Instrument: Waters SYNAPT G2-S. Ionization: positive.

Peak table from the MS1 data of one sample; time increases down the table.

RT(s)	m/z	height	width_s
4	355.262	1.4e2	1
5	492.284	1.9e2	1
5	373.310	2.8e2	3
6	156.077	1.8e2	1
6	240.234	1.7e2	1
6	331.210	1.8e2	1
6	194.118	1.6e2	5
7	331.217	2.2e2	1
7	279.093	2.0e2	1
8	125.108	1.4e2	5
8	373.312	2.9e2	2
9	59.060	2.0e2	4
9	492.283	1.4e2	2
9	344.278	2.1e2	2
10	167.154	2.6e2	2
11	199.181	1.6e2	1
11	194.116	1.6e2	2
11	331.211	2.1e2	1
12	129.103	2.3e2	3
12	301.285	2.1e2	5
12	171.113	2.0e2	2
13	291.140	1.7e2	5
13	171.149	2.6e2	3
13	205.162	1.9e2	2
14	492.278	3.0e2	1
14	279.093	2.1e2	5
16	167.154	2.1e2	3
16	446.267	2.6e2	4
16	448.254	2.2e2	3
16	256.965	2.1e2	1
17	124.024	1.4e2	3
17	157.975	1.4e2	2
18	325.214	1.3e2	2
19	229.048	2.1e2	1
19	331.213	2.1e2	3
19	256.965	1.7e2	2
19	373.309	2.7e2	2
20	344.279	3.0e2	2
20	301.282	1.8e2	2
20	175.625	2.5e2	2
20	199.180	1.8e2	1
21	325.210	1.6e2	2
21	167.154	2.2e2	3
21	194.117	1.8e2	2
21	150.112	2.0e2	4
22	331.215	2.4e2	1
22	398.256	1.8e2	1
22	279.093	2.3e2	5
23	187.127	1.4e2	4
23	139.123	2.5e2	2
24	342.724	1.6e2	2
24	331.216	1.6e2	2
25	167.154	2.4e2	2
25	124.024	1.4e2	2
26	171.149	2.8e2	4
26	331.210	2.4e2	1
26	194.116	1.4e2	3
26	291.135	2.5e2	3
26	513.310	1.7e2	2
27	171.112	2.1e2	1
27	205.160	1.9e2	2
27	150.112	1.9e2	5
27	448.250	1.7e2	2
29	492.282	2.4e2	2
29	325.212	1.8e2	2
29	477.260	1.5e2	3
30	240.232	1.6e2	5
30	256.964	1.5e2	6
30	199.179	1.5e2	2
30	192.160	1.3e2	2
30	171.149	2.7e2	2
30	59.061	2.2e2	1
30	421.234	1.4e2	1
31	301.283	2.1e2	2
32	187.125	1.4e2	1
32	194.117	1.8e2	1
32	447.275	1.6e2	1
33	240.231	2.5e2	1
33	171.148	2.2e2	3
33	331.213	2.1e2	2
33	256.965	1.5e2	4
33	59.060	1.7e2	2
33	477.261	1.5e2	3
34	279.092	2.6e2	4
34	205.163	1.5e2	4
34	492.280	2.2e2	2
34	150.113	1.5e2	3
35	491.282	2.9e2	2
35	149.023	1.4e2	2
35	448.253	1.9e2	5
35	325.211	1.5e2	3
35	129.103	1.5e2	3
35	301.283	2.7e2	1
35	240.233	2.3e2	1
36	279.094	1.9e2	4
36	331.210	1.6e2	2
36	199.181	1.3e2	4
37	205.162	1.6e2	1
37	558.319	1.3e2	1
38	171.149	2.2e2	3
38	240.232	2.2e2	2
38	325.211	1.5e2	1
38	139.123	2.6e2	2
38	279.094	1.7e2	2
39	129.102	2.9e2	1
40	447.271	2.5e2	1
40	344.278	2.4e2	3
40	301.285	2.1e2	3
40	331.712	1.4e2	3
40	331.212	1.9e2	5
43	129.102	1.4e2	6
43	199.179	2.0e2	1
43	492.282	1.6e2	2
43	157.975	1.4e2	3
44	448.249	1.8e2	2
44	194.118	1.8e2	9
45	171.113	2.3e2	1
45	448.256	1.5e2	2
45	291.134	2.6e2	2
45	240.232	2.1e2	2
46	139.123	2.4e2	4
46	167.154	2.8e2	2
46	279.094	2.7e2	2
47	199.181	1.9e2	1
47	59.061	1.5e2	3
47	291.137	3.1e2	3
47	325.211	2.1e2	2
47	477.265	1.4e2	4
48	175.625	1.8e2	1
48	344.279	1.5e2	4
48	342.722	1.4e2	2
49	124.024	1.6e2	2
49	301.285	1.5e2	2
49	205.162	2.0e2	3
49	239.145	1.3e2	2
49	198.160	1.3e2	1
50	150.113	2.0e2	2
50	279.092	2.0e2	1
50	448.255	2.4e2	2
50	513.309	1.5e2	5
50	153.138	1.3e2	2
51	156.077	1.4e2	2
52	786.227	1.4e2	2
52	129.102	1.8e2	2
52	256.964	2.3e2	5
52	446.263	2.2e2	2
52	503.283	1.6e2	1
52	171.149	2.8e2	5
52	331.212	1.6e2	3
53	125.108	2.4e2	3
54	157.975	1.4e2	3
54	301.283	1.7e2	3
55	150.114	1.4e2	3
56	331.216	2.8e2	3
56	279.093	1.6e2	3
56	139.123	2.9e2	1
56	198.160	1.4e2	2
57	175.627	2.1e2	2
57	301.287	1.7e2	3
57	129.102	1.6e2	2
57	182.189	1.4e2	1
57	59.061	1.8e2	2
57	492.283	2.0e2	2
57	171.113	1.4e2	5
58	331.212	2.9e2	2
58	124.024	1.6e2	1
58	230.248	1.3e2	3
59	344.280	2.3e2	2
59	157.975	1.6e2	2
59	240.232	1.8e2	2
59	194.117	1.5e2	3
60	171.113	1.7e2	1
60	446.267	3.0e2	3
60	301.283	1.7e2	3
60	147.011	1.6e2	1
60	448.258	2.0e2	2
60	194.118	2.0e2	3
61	331.212	1.7e2	1
61	229.051	1.7e2	5
61	477.263	1.6e2	2
62	240.232	2.3e2	1
62	301.287	2.2e2	3
62	279.095	1.7e2	2
62	149.024	1.8e2	1
62	199.180	1.7e2	1
63	279.092	1.9e2	1
63	331.212	2.1e2	1
64	344.279	1.7e2	2
64	374.316	1.4e2	2
64	447.270	1.7e2	1
65	229.049	1.7e2	2
65	199.180	1.6e2	1
65	230.248	1.5e2	2
65	194.117	1.3e2	2
65	325.211	1.8e2	1
66	492.282	1.6e2	4
66	150.112	2.4e2	1
69	491.281	3.1e2	3
69	279.093	2.8e2	2
69	446.272	1.7e2	1
69	194.117	1.4e2	2
70	558.322	1.3e2	4
70	171.151	2.3e2	2
70	157.975	1.4e2	3
70	477.262	1.7e2	6
71	167.155	2.8e2	2
71	421.234	1.9e2	2
71	448.254	2.1e2	2
71	139.122	1.8e2	2
71	344.280	2.1e2	4
72	240.232	2.2e2	1
72	274.179	1.8e2	2
72	331.211	2.2e2	2
72	342.720	1.4e2	2
73	301.285	2.9e2	3
73	129.102	1.9e2	3
73	291.134	2.3e2	1
73	199.179	1.6e2	3
73	125.108	1.5e2	1
73	447.269	1.4e2	4
73	344.275	1.7e2	1
74	446.268	3.1e2	2
74	158.011	2.3e2	1
74	194.119	1.9e2	1
74	448.254	1.9e2	3
75	230.247	1.4e2	2
75	256.966	1.7e2	1
75	361.178	1.4e2	1
76	256.964	2.3e2	2
76	365.211	1.5e2	2
76	171.149	2.9e2	2
76	492.279	2.8e2	2
76	308.711	1.4e2	1
77	124.088	1.5e2	2
77	157.975	1.4e2	2
77	59.061	2.0e2	1
77	325.211	1.6e2	2
77	129.102	1.7e2	3
79	373.317	2.7e2	2
79	199.180	1.5e2	2
79	59.061	1.4e2	1
79	150.112	1.4e2	2
79	325.213	1.5e2	3
79	147.011	1.7e2	3
79	187.126	1.7e2	3
80	491.282	1.9e2	3
80	194.117	1.9e2	4
82	125.108	1.6e2	5
83	279.088	1.6e2	2
84	139.124	2.0e2	2
85	194.117	1.9e2	1
85	291.140	1.5e2	2
85	171.113	2.0e2	1
85	331.713	1.5e2	1
85	167.155	3.0e2	1
85	491.280	2.1e2	1
85	195.121	1.4e2	2
86	239.148	1.4e2	2
86	133.086	1.6e2	1
87	331.214	2.2e2	2
87	171.151	2.0e2	4
87	463.244	1.7e2	1
87	157.976	1.4e2	1
88	205.162	1.4e2	2
88	229.047	1.3e2	3
88	421.235	2.2e2	3
88	171.112	1.7e2	4
88	129.102	1.6e2	5
88	279.093	1.9e2	3
88	240.234	1.5e2	3
89	373.318	2.8e2	1
89	448.254	2.3e2	1
90	171.148	3.1e2	1
90	147.011	1.4e2	3
90	325.211	1.7e2	3
90	447.269	1.3e2	3
90	513.311	1.5e2	1
90	194.117	1.6e2	2
91	256.964	1.9e2	6
91	344.280	1.6e2	4
91	448.259	2.8e2	1
91	492.279	1.5e2	2
91	240.231	1.4e2	3
91	187.125	1.4e2	2
91	199.182	1.9e2	1
92	125.107	1.8e2	1
92	301.285	2.3e2	4
92	198.159	1.3e2	2
93	256.962	1.6e2	1
93	279.092	1.6e2	5
93	150.112	1.5e2	6
95	171.113	1.8e2	3
95	129.101	2.1e2	3
96	139.124	3.1e2	3
96	447.269	1.4e2	2
96	448.257	1.7e2	5
97	301.287	1.5e2	2
97	171.113	2.0e2	1
97	331.212	2.1e2	1
98	139.122	2.1e2	2
99	368.944	1.3e2	1
100	398.921	3.1e2	2
100	331.216	2.8e2	3
100	448.254	2.2e2	5
100	229.049	1.8e2	4
100	274.179	1.5e2	2
100	508.848	1.4e2	3
100	504.887	1.4e2	2
100	250.948	3.0e2	3
100	398.926	2.0e2	2
100	374.962	2.0e2	2
100	515.006	2.0e2	2
100	562.929	1.9e2	2
100	414.953	1.8e2	2
100	103.013	1.8e2	3
101	332.951	2.6e2	3
101	131.008	2.3e2	3
101	480.925	2.3e2	2
101	426.989	2.2e2	1
101	229.005	2.1e2	2
101	456.965	2.0e2	2
101	351.005	1.3e2	2
101	103.014	1.8e2	2
101	356.913	1.4e2	1
101	251.032	2.3e2	5
101	331.212	2.0e2	2
102	180.979	1.8e2	6
102	175.626	1.7e2	3
102	302.975	1.4e2	2
102	147.011	1.4e2	3
103	256.966	2.3e2	1
103	446.264	2.8e2	2
103	157.974	1.5e2	3
103	373.311	2.4e2	2
104	187.125	1.5e2	2
104	125.107	1.4e2	2
105	240.234	1.5e2	3
105	171.149	2.9e2	2
105	448.254	2.2e2	2
106	291.139	2.7e2	1
106	129.102	2.7e2	3
106	492.280	2.4e2	3
106	152.002	1.9e2	3
106	198.160	1.4e2	2
106	240.232	2.7e2	2
107	301.284	2.4e2	8
107	126.022	1.4e2	3
108	104.071	1.4e2	2
109	187.128	1.6e2	2
109	242.006	1.4e2	3
110	491.282	2.4e2	1
110	388.177	1.4e2	1
110	147.010	1.4e2	2
110	365.213	1.3e2	2
110	150.112	1.7e2	4
111	448.251	1.9e2	2
111	477.263	1.7e2	1
111	59.061	2.0e2	4
111	331.715	1.4e2	2
112	171.113	1.4e2	2
112	331.213	1.9e2	2
112	448.262	1.5e2	2
112	342.721	1.4e2	2
112	256.963	1.9e2	4
112	325.212	1.3e2	2
113	240.230	2.0e2	1
113	139.123	2.3e2	1
113	448.254	1.7e2	2
113	194.118	2.1e2	2
114	374.318	1.8e2	1
114	331.211	1.5e2	2
114	199.182	1.7e2	2
114	147.010	1.4e2	1
115	477.260	1.6e2	2
116	167.155	2.8e2	2
116	447.271	1.9e2	3
116	256.964	1.3e2	3
116	157.975	1.8e2	1
117	111.092	2.2e2	1
117	491.285	1.9e2	2
117	344.279	1.8e2	1
118	194.118	1.5e2	4
118	448.256	2.4e2	2
118	301.286	1.9e2	1
118	150.113	1.8e2	2
119	129.103	1.6e2	2
120	344.280	2.5e2	3
121	230.249	2.1e2	2
121	360.195	1.3e2	3
122	199.180	1.5e2	4
122	205.161	1.4e2	4
122	279.092	2.0e2	2
123	240.232	3.0e2	2
123	171.149	2.3e2	2
123	150.112	1.6e2	1
123	194.118	1.5e2	2
123	158.015	1.4e2	2
123	175.626	2.3e2	1
123	229.049	1.4e2	2
123	463.242	1.7e2	2
